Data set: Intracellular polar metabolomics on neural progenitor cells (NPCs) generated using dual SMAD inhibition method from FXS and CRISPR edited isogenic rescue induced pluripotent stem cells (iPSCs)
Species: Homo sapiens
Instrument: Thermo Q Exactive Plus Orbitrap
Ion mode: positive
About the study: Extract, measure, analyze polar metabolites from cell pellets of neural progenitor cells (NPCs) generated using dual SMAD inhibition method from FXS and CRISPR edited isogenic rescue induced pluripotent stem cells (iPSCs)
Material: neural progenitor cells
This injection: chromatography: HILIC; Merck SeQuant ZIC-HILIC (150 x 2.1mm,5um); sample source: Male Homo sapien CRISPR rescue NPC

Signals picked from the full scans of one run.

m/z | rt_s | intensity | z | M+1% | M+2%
233.092 | 84 | 6.1e4 | - | - | -
193.154 | 84 | 5.5e4 | - | - | -
122.086 | 84 | 5.2e4 | - | - | -
91.055 | 85 | 3.2e5 | - | - | -
118.082 | 85 | 1.1e5 | - | - | -
160.076 | 85 | 6.7e4 | - | - | -
171.138 | 85 | 5.4e4 | - | - | -
208.022 | 87 | 1.1e5 | - | - | -
227.139 | 87 | 8.0e4 | - | - | -
200.058 | 87 | 4.0e4 | - | - | -
164.067 | 89 | 6.3e4 | - | - | -
365.105 | 89 | 5.6e4 | - | - | -
211.144 | 89 | 4.7e4 | - | - | -
206.154 | 92 | 3.5e5 | 1 | 17 | -
108.081 | 92 | 5.8e4 | - | - | -
124.052 | 92 | 5.1e4 | - | - | -
184.181 | 92 | 4.9e4 | - | - | -
113.060 | 92 | 4.6e4 | - | - | -
120.081 | 92 | 4.5e4 | - | - | -
215.157 | 92 | 4.2e4 | - | - | -
87.044 | 92 | 4.2e4 | - | - | -
225.131 | 94 | 1.1e5 | - | - | -
239.223 | 94 | 6.0e4 | - | - | -
117.066 | 94 | 5.2e4 | - | - | -
101.060 | 94 | 4.8e4 | - | - | -
180.076 | 94 | 4.7e4 | - | - | -
119.118 | 94 | 4.6e4 | - | - | -
551.631 | 94 | 4.2e4 | - | - | -
89.060 | 94 | 3.7e4 | - | - | -
186.076 | 95 | 7.2e4 | - | - | -
179.119 | 95 | 5.6e4 | - | - | -
339.373 | 95 | 5.2e4 | - | - | -
150.066 | 95 | 5.0e4 | - | - | -
409.183 | 95 | 4.4e4 | - | - | -
99.075 | 95 | 4.3e4 | - | - | -
339.311 | 97 | 1.3e5 | - | - | -
118.083 | 97 | 1.1e5 | - | - | -
223.165 | 97 | 6.1e4 | - | - | -
168.066 | 98 | 1.2e5 | - | - | -
142.106 | 98 | 7.0e4 | - | - | -
182.165 | 98 | 6.1e4 | - | - | -
160.967 | 98 | 5.3e4 | - | - | -
113.090 | 98 | 5.1e4 | - | - | -
140.034 | 98 | 4.8e4 | - | - | -
222.123 | 98 | 4.5e4 | - | - | -
91.055 | 100 | 3.5e5 | - | - | -
204.138 | 100 | 1.2e5 | - | - | -
210.196 | 100 | 7.2e4 | - | - | -
409.271 | 100 | 4.9e4 | - | - | -
283.175 | 100 | 4.9e4 | - | - | -
132.056 | 100 | 4.8e4 | - | - | -
97.040 | 100 | 4.4e4 | - | - | -
208.023 | 101 | 1.3e5 | - | - | -
118.083 | 101 | 8.2e4 | - | - | -
193.108 | 101 | 7.1e4 | - | - | -
182.190 | 101 | 6.8e4 | - | - | -
165.077 | 101 | 5.8e4 | - | - | -
164.056 | 101 | 5.5e4 | - | - | -
174.112 | 101 | 5.2e4 | - | - | -
178.108 | 101 | 4.4e4 | - | - | -
163.123 | 101 | 4.2e4 | - | - | -
199.217 | 102 | 1.3e5 | - | - | -
178.133 | 102 | 1.0e5 | - | - | -
130.050 | 102 | 6.4e4 | - | - | -
82.066 | 102 | 6.1e4 | - | - | -
223.064 | 102 | 4.5e4 | - | - | -
150.077 | 104 | 2.4e5 | - | - | -
122.086 | 104 | 7.5e4 | - | - | -
497.235 | 104 | 5.7e4 | - | - | -
215.139 | 104 | 4.8e4 | - | - | -
259.190 | 104 | 4.6e4 | - | - | -
211.180 | 105 | 1.2e5 | - | - | -
122.077 | 105 | 7.0e4 | - | - | -
257.149 | 105 | 5.9e4 | - | - | -
577.518 | 107 | 4.4e5 | 1 | 48 | -
532.355 | 107 | 2.3e5 | 1 | 50 | -
222.116 | 107 | 1.7e5 | - | - | -
363.289 | 107 | 1.6e5 | - | - | -
866.588 | 107 | 9.5e4 | - | - | -
838.558 | 108 | 4.1e5 | 1 | 54 | -
887.562 | 108 | 3.3e5 | 1 | 50 | -
810.528 | 108 | 3.1e5 | - | - | -
603.534 | 108 | 2.9e5 | 1 | 54 | -
708.511 | 108 | 2.5e5 | - | - | -
786.526 | 108 | 2.1e5 | - | - | -
219.174 | 108 | 1.9e5 | - | - | -
599.503 | 108 | 1.6e5 | - | - | -
885.548 | 108 | 1.4e5 | - | - | -
601.518 | 108 | 1.4e5 | - | - | -
836.542 | 108 | 1.1e5 | - | - | -
794.567 | 110 | 4.4e5 | 1 | 58 | -
740.521 | 110 | 4.0e5 | 1 | 40 | -
703.823 | 110 | 3.5e5 | 3 | 144 | -
796.582 | 110 | 3.4e5 | 1 | 50 | -
733.174 | 110 | 3.1e5 | 3 | 86 | -
778.573 | 110 | 3.0e5 | 1 | 53 | -
804.575 | 110 | 2.7e5 | 2 | 80 | -
538.519 | 110 | 2.2e5 | - | - | -
84.507 | 110 | 2.1e5 | - | - | -
780.588 | 110 | 2.1e5 | - | - | -
637.304 | 110 | 2.0e5 | - | - | -
762.859 | 110 | 1.9e5 | 3 | 110 | -
674.474 | 110 | 1.7e5 | 3 | 153 | -
344.261 | 110 | 1.4e5 | - | - | -
848.600 | 111 | 4.3e5 | 2 | 97 | -
429.372 | 111 | 4.1e5 | - | - | -
832.583 | 111 | 4.1e5 | 1 | 49 | -
826.588 | 111 | 4.0e5 | 2 | 94 | -
760.511 | 111 | 3.7e5 | 1 | 61 | -
718.500 | 111 | 3.0e5 | 3 | 150 | -
654.331 | 111 | 3.0e5 | 1 | 41 | -
754.573 | 111 | 3.0e5 | 1 | 64 | -
747.850 | 111 | 3.0e5 | 3 | 114 | -
84.396 | 111 | 2.7e5 | - | - | -
81.505 | 111 | 2.6e5 | - | - | -
81.618 | 111 | 2.5e5 | - | - | -
860.614 | 111 | 2.1e5 | - | - | -
862.630 | 111 | 2.0e5 | - | - | -
777.200 | 111 | 1.6e5 | 3 | 100 | -
660.132 | 111 | 1.4e5 | - | - | -
792.209 | 111 | 1.4e5 | - | - | -
869.606 | 111 | 1.3e5 | - | - | -
794.605 | 112 | 3.2e5 | 1 | 59 | -
87.176 | 112 | 3.1e5 | - | - | -
768.589 | 112 | 3.1e5 | 1 | 40 | -
87.511 | 112 | 2.9e5 | - | - | -
796.619 | 112 | 2.9e5 | - | - | -
89.842 | 112 | 1.9e5 | - | - | -
86.952 | 112 | 1.9e5 | - | - | -
90.066 | 112 | 1.8e5 | - | - | -
690.508 | 112 | 1.6e5 | - | - | -
87.398 | 112 | 1.4e5 | - | - | -
702.541 | 112 | 1.2e5 | - | - | -
936.146 | 112 | 1.2e5 | - | - | -
864.645 | 112 | 1.2e5 | - | - | -
90.290 | 112 | 1.0e5 | - | - | -
89.954 | 112 | 8.7e4 | - | - | -
744.589 | 114 | 4.3e5 | 1 | 49 | -
300.198 | 114 | 3.8e5 | 2 | 30 | -
369.351 | 114 | 2.3e5 | - | - | -
466.175 | 114 | 2.3e5 | - | - | -
449.148 | 114 | 1.7e5 | - | - | -
772.619 | 114 | 1.4e5 | - | - | -
87.287 | 114 | 1.4e5 | - | - | -
84.061 | 114 | 1.1e5 | - | - | -
682.362 | 114 | 9.7e4 | - | - | -
81.506 | 115 | 4.4e5 | - | - | -
81.618 | 115 | 4.0e5 | - | - | -
718.573 | 115 | 3.9e5 | - | - | -
84.396 | 115 | 3.8e5 | - | - | -
293.190 | 115 | 3.0e5 | - | - | -
125.000 | 115 | 3.0e5 | - | - | -
728.522 | 115 | 2.6e5 | 1 | 69 | -
81.393 | 115 | 2.5e5 | - | - | -
678.506 | 115 | 2.5e5 | - | - | -
84.284 | 115 | 2.1e5 | - | - | -
78.504 | 115 | 1.9e5 | - | - | -
84.732 | 115 | 1.8e5 | - | - | -
81.730 | 115 | 1.6e5 | - | - | -
81.170 | 115 | 1.5e5 | - | - | -
576.410 | 115 | 1.3e5 | - | - | -
690.152 | 115 | 1.2e5 | - | - | -
190.144 | 115 | 1.2e5 | - | - | -
798.635 | 115 | 1.2e5 | - | - | -
416.227 | 115 | 1.1e5 | - | - | -
87.623 | 115 | 1.0e5 | - | - | -
338.341 | 115 | 1.0e5 | - | - | -
702.506 | 115 | 8.3e4 | - | - | -
488.358 | 117 | 4.0e5 | - | - | -
378.212 | 117 | 2.5e5 | - | - | -
330.227 | 117 | 2.4e5 | - | - | -
295.226 | 117 | 1.8e5 | - | - | -
770.602 | 117 | 1.7e5 | - | - | -
532.384 | 117 | 1.7e5 | - | - | -
352.305 | 117 | 1.4e5 | - | - | -
383.279 | 117 | 1.3e5 | - | - | -
297.242 | 117 | 1.1e5 | - | - | -
369.169 | 118 | 3.8e5 | - | - | -
119.086 | 118 | 2.7e5 | - | - | -
421.317 | 118 | 2.4e5 | - | - | -
318.191 | 118 | 2.2e5 | - | - | -
227.127 | 118 | 1.9e5 | - | - | -
249.112 | 118 | 1.3e5 | - | - | -
720.588 | 120 | 3.6e5 | - | - | -
111.081 | 120 | 3.0e5 | - | - | -
109.101 | 120 | 3.0e5 | - | - | -
237.112 | 120 | 2.7e5 | - | - | -
776.579 | 120 | 2.3e5 | - | - | -
123.117 | 120 | 2.2e5 | - | - | -
147.065 | 120 | 2.1e5 | - | - | -
291.252 | 120 | 2.1e5 | - | - | -
93.070 | 120 | 1.8e5 | - | - | -
125.096 | 120 | 1.7e5 | - | - | -
155.106 | 120 | 1.5e5 | - | - | -
95.086 | 121 | 3.2e5 | - | - | -
334.186 | 121 | 2.9e5 | - | - | -
115.076 | 121 | 2.3e5 | - | - | -
195.138 | 121 | 2.3e5 | - | - | -
113.060 | 121 | 2.1e5 | - | - | -
460.269 | 121 | 2.0e5 | - | - | -
508.180 | 121 | 1.8e5 | - | - | -
165.091 | 121 | 1.8e5 | - | - | -
99.044 | 121 | 1.6e5 | - | - | -
402.248 | 121 | 1.5e5 | - | - | -
376.233 | 121 | 1.4e5 | - | - | -
336.201 | 121 | 1.2e5 | - | - | -
403.175 | 122 | 3.4e5 | - | - | -
298.186 | 122 | 3.4e5 | - | - | -
121.101 | 122 | 2.3e5 | - | - | -
420.201 | 122 | 1.9e5 | - | - | -
272.185 | 122 | 1.6e5 | - | - | -
269.138 | 122 | 1.5e5 | - | - | -
385.164 | 122 | 1.4e5 | - | - | -
255.159 | 124 | 4.2e5 | - | - | -
228.196 | 124 | 3.9e5 | - | - | -
401.159 | 124 | 3.5e5 | - | - | -
448.233 | 124 | 2.5e5 | - | - | -
211.133 | 124 | 2.2e5 | - | - | -
139.112 | 124 | 1.6e5 | - | - | -
177.112 | 125 | 3.9e5 | - | - | -
790.621 | 125 | 3.5e5 | - | - | -
161.128 | 125 | 2.8e5 | - | - | -
205.154 | 125 | 2.3e5 | - | - | -
721.593 | 125 | 2.1e5 | - | - | -
241.164 | 127 | 4.4e5 | - | - | -
82.048 | 127 | 4.4e5 | - | - | -
89.060 | 127 | 4.1e5 | - | - | -
889.438 | 127 | 3.6e5 | - | - | -
873.544 | 127 | 3.6e5 | - | - | -
555.353 | 127 | 2.5e5 | - | - | -
814.686 | 127 | 2.4e5 | - | - | -
916.565 | 128 | 4.0e5 | - | - | -
414.761 | 128 | 2.6e5 | - | - | -
177.127 | 128 | 1.7e5 | - | - | -
161.096 | 128 | 1.7e5 | - | - | -
357.235 | 130 | 4.3e5 | - | - | -
469.293 | 130 | 4.3e5 | - | - | -
86.997 | 130 | 4.2e5 | - | - | -
544.339 | 130 | 3.4e5 | - | - | -
86.717 | 130 | 3.0e5 | - | - | -
813.683 | 131 | 4.3e5 | - | - | -
348.722 | 131 | 4.0e5 | - | - | -
543.673 | 131 | 3.8e5 | - | - | -
477.959 | 131 | 3.8e5 | 3 | 79 | -
522.654 | 131 | 3.5e5 | - | - | -
936.564 | 131 | 3.2e5 | 2 | 103 | -
958.573 | 131 | 3.2e5 | - | - | -
89.443 | 131 | 3.2e5 | - | - | -
81.825 | 131 | 2.6e5 | - | - | -
482.306 | 131 | 2.4e5 | - | - | -
87.052 | 131 | 2.2e5 | - | - | -
74.823 | 132 | 4.4e5 | - | - | -
77.157 | 132 | 4.3e5 | - | - | -
89.387 | 132 | 4.2e5 | - | - | -
492.634 | 132 | 4.2e5 | 3 | 110 | -
79.715 | 132 | 4.0e5 | - | - | -
79.602 | 132 | 3.9e5 | - | - | -
74.711 | 132 | 3.8e5 | - | - | -
82.161 | 132 | 3.3e5 | - | - | -
84.607 | 132 | 3.0e5 | - | - | -
494.324 | 132 | 2.8e5 | - | - | -
91.833 | 132 | 2.7e5 | - | - | -
76.934 | 132 | 2.5e5 | - | - | -
91.889 | 132 | 2.5e5 | - | - | -
740.955 | 132 | 2.3e5 | - | - | -
598.356 | 134 | 4.4e5 | 2 | 40 | -
77.269 | 134 | 4.0e5 | - | - | -
673.341 | 134 | 3.4e5 | - | - | -
72.377 | 134 | 3.3e5 | - | - | -
751.949 | 134 | 3.1e5 | - | - | -
792.938 | 134 | 2.7e5 | - | - | -
638.846 | 134 | 2.6e5 | - | - | -
652.902 | 134 | 2.4e5 | - | - | -
452.277 | 135 | 4.3e5 | - | - | -
528.997 | 135 | 3.9e5 | - | - | -
573.024 | 135 | 3.9e5 | - | - | -
737.775 | 135 | 2.6e5 | 3 | 139 | -
727.401 | 135 | 2.4e5 | - | - | -
625.283 | 135 | 2.1e5 | - | - | -
674.915 | 135 | 1.8e5 | - | - | -
713.334 | 137 | 4.4e5 | 1 | 35 | -
708.422 | 137 | 4.3e5 | - | - | -
704.886 | 137 | 3.8e5 | 2 | 55 | -
805.418 | 137 | 3.4e5 | - | - | -
669.308 | 137 | 3.4e5 | - | - | -
770.924 | 137 | 2.9e5 | - | - | -
629.314 | 137 | 2.8e5 | - | - | -
674.886 | 137 | 2.7e5 | - | - | -
696.898 | 137 | 2.7e5 | - | - | -
798.154 | 138 | 4.1e5 | - | - | -
652.872 | 138 | 3.2e5 | - | - | -
682.873 | 138 | 3.2e5 | - | - | -
726.899 | 140 | 4.2e5 | - | - | -
430.264 | 140 | 3.7e5 | - | - | -
723.100 | 140 | 3.3e5 | 3 | 81 | -
752.450 | 140 | 3.1e5 | 3 | 87 | -
768.469 | 140 | 3.1e5 | - | - | -
739.788 | 140 | 2.8e5 | - | - | -
695.092 | 140 | 2.5e5 | - | - | -
343.295 | 140 | 2.5e5 | - | - | -
767.125 | 140 | 2.3e5 | 3 | 136 | -
796.478 | 140 | 2.2e5 | - | - | -
585.288 | 140 | 1.9e5 | - | - | -
793.440 | 140 | 1.7e5 | - | - | -
739.119 | 141 | 3.9e5 | - | - | -
724.443 | 141 | 3.3e5 | - | - | -
709.768 | 141 | 3.2e5 | 3 | 71 | -
680.752 | 141 | 3.1e5 | - | - | -
748.911 | 141 | 3.0e5 | 2 | 114 | -
660.859 | 141 | 3.0e5 | 2 | 57 | -
812.495 | 141 | 2.9e5 | 3 | 80 | -
782.135 | 141 | 2.8e5 | - | - | -
783.144 | 141 | 2.7e5 | - | - | -
754.465 | 141 | 2.7e5 | - | - | -
783.814 | 141 | 2.4e5 | - | - | -
769.139 | 141 | 2.2e5 | - | - | -
679.074 | 141 | 1.9e5 | - | - | -
803.400 | 141 | 1.6e5 | - | - | -
683.374 | 142 | 2.6e5 | - | - | -
639.348 | 142 | 1.9e5 | - | - | -
759.375 | 142 | 1.7e5 | - | - | -
797.820 | 144 | 2.1e5 | - | - | -
616.833 | 144 | 1.9e5 | - | - | -
534.312 | 145 | 3.6e5 | - | - | -
578.338 | 145 | 2.4e5 | - | - | -
622.363 | 145 | 1.8e5 | - | - | -
490.285 | 147 | 4.1e5 | - | - | -
446.259 | 147 | 3.3e5 | - | - | -
657.234 | 147 | 2.5e5 | - | - | -
196.097 | 147 | 1.6e5 | - | - | -
369.351 | 147 | 1.4e5 | - | - | -
274.092 | 147 | 1.1e5 | - | - | -
307.115 | 148 | 9.7e4 | - | - | -
460.275 | 150 | 3.3e5 | - | - | -
237.196 | 150 | 2.4e5 | - | - | -
504.301 | 150 | 1.9e5 | - | - | -
393.151 | 150 | 1.9e5 | - | - | -
349.125 | 150 | 1.9e5 | - | - | -
798.540 | 150 | 1.1e5 | - | - | -
592.353 | 150 | 1.0e5 | - | - | -
328.196 | 151 | 4.4e5 | - | - | -
416.248 | 151 | 3.9e5 | - | - | -
298.186 | 151 | 2.8e5 | - | - | -
219.996 | 151 | 1.8e5 | - | - | -
548.327 | 151 | 1.5e5 | - | - | -
630.618 | 151 | 1.1e5 | - | - | -
186.112 | 151 | 9.4e4 | - | - | -
122.085 | 151 | 8.1e4 | - | - | -
342.212 | 152 | 3.3e5 | - | - | -
217.999 | 152 | 2.8e5 | - | - | -
541.262 | 152 | 2.5e5 | - | - | -
174.149 | 152 | 2.0e5 | - | - | -
437.178 | 152 | 2.0e5 | - | - | -
481.204 | 152 | 1.7e5 | - | - | -
371.227 | 152 | 1.3e5 | - | - | -
204.138 | 154 | 1.8e5 | - | - | -
118.065 | 154 | 1.5e5 | - | - | -
548.540 | 154 | 1.1e5 | - | - | -
333.152 | 154 | 9.8e4 | - | - | -
192.138 | 155 | 3.0e5 | - | - | -
196.126 | 155 | 1.0e5 | - | - | -
119.085 | 155 | 8.7e4 | - | - | -
386.238 | 157 | 2.8e5 | - | - | -
407.167 | 157 | 1.5e5 | - | - | -
363.141 | 157 | 1.5e5 | - | - | -
284.178 | 157 | 1.4e5 | - | - | -
289.125 | 157 | 1.4e5 | - | - | -
477.310 | 157 | 1.1e5 | - | - | -
198.052 | 157 | 9.0e4 | - | - | -
451.193 | 157 | 7.9e4 | - | - | -
428.249 | 157 | 7.9e4 | - | - | -
511.215 | 157 | 6.9e4 | - | - | -
198.124 | 158 | 8.4e4 | - | - | -
122.077 | 158 | 8.4e4 | - | - | -
170.096 | 160 | 6.7e4 | - | - | -
393.209 | 161 | 9.9e4 | - | - | -
212.118 | 162 | 2.3e5 | - | - | -
219.123 | 162 | 1.1e5 | - | - | -
333.168 | 162 | 6.0e4 | - | - | -
138.091 | 165 | 2.0e5 | - | - | -
433.283 | 165 | 1.3e5 | - | - | -
340.196 | 165 | 7.4e4 | - | - | -
327.201 | 167 | 3.4e5 | - | - | -
497.235 | 167 | 2.9e5 | 1 | 24 | -
332.331 | 167 | 2.3e5 | - | - | -
267.143 | 167 | 1.4e5 | - | - | -
177.112 | 167 | 1.1e5 | - | - | -
467.188 | 167 | 1.0e5 | - | - | -
322.134 | 167 | 9.2e4 | - | - | -
303.141 | 167 | 9.0e4 | - | - | -
163.112 | 167 | 7.2e4 | - | - | -
122.060 | 167 | 6.4e4 | - | - | -
366.160 | 168 | 1.2e5 | - | - | -
249.144 | 168 | 7.5e4 | - | - | -
154.086 | 168 | 7.0e4 | - | - | -
209.092 | 170 | 5.0e4 | - | - | -
111.044 | 171 | 7.0e4 | - | - | -
248.077 | 171 | 6.2e4 | - | - | -
140.070 | 173 | 1.1e5 | - | - | -
281.116 | 173 | 6.2e4 | - | - | -
